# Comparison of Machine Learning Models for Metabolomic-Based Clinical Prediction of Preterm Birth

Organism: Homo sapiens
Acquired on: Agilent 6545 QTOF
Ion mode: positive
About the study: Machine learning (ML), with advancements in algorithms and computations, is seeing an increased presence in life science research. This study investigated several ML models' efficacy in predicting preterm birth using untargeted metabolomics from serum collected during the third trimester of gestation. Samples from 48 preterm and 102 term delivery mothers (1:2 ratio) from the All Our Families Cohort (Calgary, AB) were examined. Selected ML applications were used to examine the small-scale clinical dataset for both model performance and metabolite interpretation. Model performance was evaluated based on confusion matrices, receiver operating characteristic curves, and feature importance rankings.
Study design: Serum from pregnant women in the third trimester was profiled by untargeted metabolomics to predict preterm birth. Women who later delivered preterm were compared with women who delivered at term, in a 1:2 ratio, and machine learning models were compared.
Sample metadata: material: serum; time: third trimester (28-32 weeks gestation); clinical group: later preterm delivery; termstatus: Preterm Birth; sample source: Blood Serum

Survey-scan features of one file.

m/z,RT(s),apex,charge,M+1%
790.459,296,3.3e2,-,-
340.177,296,9.7e2,-,-
921.039,296,6.0e2,2,79
199.131,296,3.2e2,-,-
706.414,296,8.2e2,-,-
976.573,296,6.0e2,2,68
657.382,296,5.4e2,-,-
435.218,296,3.9e2,-,-
818.478,296,3.5e2,-,-
601.350,297,5.2e2,-,-
683.425,297,4.1e2,-,-
535.801,297,3.5e2,-,-
748.436,297,3.5e2,-,-
955.556,297,3.4e2,-,-
329.156,297,8.6e2,-,-
109.064,297,6.1e2,-,-
650.879,297,5.9e2,2,57
490.320,297,5.9e2,-,-
288.033,297,8.0e2,-,-
761.948,297,7.4e2,-,-
265.104,297,7.2e2,-,-
169.086,297,6.3e2,-,-
345.187,297,5.0e2,-,-
595.346,297,5.0e2,-,-
802.478,297,4.9e2,-,-
238.143,297,4.7e2,-,-
694.417,297,4.4e2,-,-
106.005,297,3.8e2,-,-
414.201,297,3.7e2,-,-
705.912,298,1.4e3,-,-
636.371,298,6.1e2,-,-
140.094,298,5.4e2,-,-
956.556,298,3.9e2,-,-
824.482,298,4.4e2,1,81
566.329,298,4.3e2,-,-
866.007,298,3.5e2,-,-
920.538,298,6.9e2,-,-
359.166,298,4.4e2,-,-
654.382,298,4.3e2,-,-
279.181,298,3.8e2,-,-
465.265,299,1.2e3,1,29
814.481,299,6.0e2,-,-
627.894,299,5.3e2,2,73
165.088,299,1.8e3,-,-
762.449,299,4.9e2,-,-
803.475,299,3.6e2,-,-
705.412,299,1.8e3,-,-
211.130,299,1.1e3,-,-
196.094,299,5.5e2,-,-
271.115,300,9.8e2,-,-
179.064,300,7.9e2,-,-
656.884,300,5.1e2,-,-
601.850,300,3.2e2,-,-
976.072,300,4.2e2,-,-
794.476,300,3.4e2,-,-
765.450,300,3.4e2,-,-
853.495,300,3.3e2,-,-
204.105,300,8.9e2,-,-
767.951,300,5.2e2,-,-
750.452,300,4.0e2,-,-
221.114,301,1.3e3,-,-
936.545,301,3.7e2,-,-
815.483,301,3.6e2,-,-
816.480,301,1.7e3,-,-
109.101,301,1.7e3,-,-
175.073,301,9.6e2,-,-
712.418,301,5.9e2,2,68
281.032,301,3.5e2,-,-
760.945,301,1.6e3,2,89
873.015,301,8.6e2,-,-
372.225,301,6.1e2,-,-
768.948,301,4.1e2,2,112
213.109,301,4.1e2,-,-
138.530,301,4.1e2,-,-
483.292,301,3.9e2,-,-
863.501,301,3.5e2,-,-
105.033,302,1.0e3,-,-
219.062,302,1.0e3,-,-
362.190,302,1.0e3,-,-
131.001,302,4.8e2,-,-
279.120,302,4.5e2,-,-
749.952,302,3.8e2,-,-
937.544,302,3.6e2,-,-
817.482,302,9.4e2,-,-
880.515,302,4.9e2,-,-
926.548,302,3.4e2,-,-
872.013,302,1.4e3,-,-
111.080,302,1.2e3,-,-
257.099,302,8.0e2,-,-
153.091,302,6.3e2,-,-
237.109,302,4.7e2,-,-
227.125,302,4.5e2,-,-
969.570,302,4.3e2,-,-
361.182,303,7.4e2,-,-
915.534,303,4.0e2,-,-
991.086,303,3.8e2,-,-
816.981,303,1.6e3,-,-
114.091,303,8.4e2,-,-
235.094,303,8.0e2,-,-
215.127,303,7.6e2,-,-
768.454,303,7.5e2,-,-
929.049,303,4.6e2,-,-
974.566,303,3.3e2,-,-
932.545,303,3.3e2,-,-
927.548,304,1.4e3,2,103
247.093,304,1.4e3,-,-
823.485,304,6.4e2,-,-
925.547,304,4.2e2,-,-
167.013,304,3.9e2,-,-
943.989,304,3.3e2,-,-
872.515,304,1.7e3,-,-
747.438,304,5.2e2,-,-
858.504,304,4.5e2,1,68
539.303,304,1.7e3,1,26
219.099,304,6.9e2,-,-
879.019,304,5.7e2,1,74
905.531,304,3.3e2,1,82
249.109,305,8.1e2,-,-
805.484,305,4.1e2,-,-
983.081,305,1.1e3,2,128
991.581,305,4.4e2,-,-
177.088,305,1.4e3,-,-
124.557,305,5.5e2,-,-
244.107,305,3.8e2,-,-
979.570,305,3.3e2,-,-
879.520,306,6.1e2,2,69
913.542,306,3.5e2,-,-
928.549,306,9.4e2,-,-
509.292,306,7.3e2,-,-
873.516,306,5.1e2,-,-
251.185,306,1.5e3,-,-
335.136,306,1.2e3,-,-
145.070,306,1.1e3,-,-
934.552,306,6.0e2,-,-
199.130,306,4.8e2,-,-
384.203,307,5.7e2,-,-
984.083,307,9.8e2,-,-
211.093,307,3.8e2,-,-
389.213,307,3.8e2,-,-
267.994,307,1.3e3,-,-
984.582,307,5.2e2,-,-
226.968,307,4.2e2,-,-
774.454,307,4.1e2,-,-
207.063,308,2.0e3,-,-
287.146,308,5.2e2,-,-
886.524,308,3.9e2,-,-
106.004,308,3.7e2,-,-
483.292,308,5.8e2,-,-
823.987,308,5.7e2,-,-
811.478,308,4.7e2,-,-
935.055,309,5.6e2,2,86
300.216,309,5.7e2,-,-
990.587,310,5.9e2,-,-
251.088,310,1.1e3,-,-
253.105,310,3.6e2,-,-
269.098,310,1.4e3,-,-
848.163,310,3.6e2,-,-
885.522,311,5.1e2,-,-
583.328,311,5.7e2,-,-
235.094,311,4.8e2,-,-
990.086,311,4.1e2,-,-
150.090,311,6.4e2,-,-
240.121,311,6.3e2,-,-
227.162,311,3.6e2,-,-
281.134,312,3.3e2,-,-
848.833,312,3.2e2,-,-
164.104,312,6.3e2,-,-
406.215,312,6.1e2,-,-
131.085,312,4.7e2,-,-
96.960,312,5.0e2,-,-
210.065,313,1.9e3,-,-
212.062,313,7.6e2,-,-
960.235,313,4.5e2,-,-
135.044,313,9.1e2,-,-
107.513,313,4.0e2,-,-
209.078,313,3.5e2,-,-
207.099,313,1.8e3,-,-
553.317,313,5.6e2,-,-
885.855,313,3.6e2,-,-
885.187,313,3.2e2,-,-
271.114,314,2.0e3,-,-
145.035,314,3.9e2,-,-
318.196,314,3.3e2,-,-
269.135,314,1.3e3,-,-
291.111,314,1.1e3,-,-
922.878,314,4.0e2,-,-
405.208,315,7.3e2,-,-
160.957,315,3.7e2,-,-
123.057,315,7.7e2,-,-
207.159,315,7.4e2,-,-
316.172,315,5.3e2,-,-
283.114,315,1.3e3,-,-
731.757,315,6.9e2,2,59
275.172,315,5.3e2,-,-
729.249,315,4.5e2,-,-
736.732,315,4.3e2,-,-
739.740,315,3.9e2,2,75
283.150,315,3.3e2,-,-
211.094,315,3.3e2,-,-
253.140,316,4.0e2,-,-
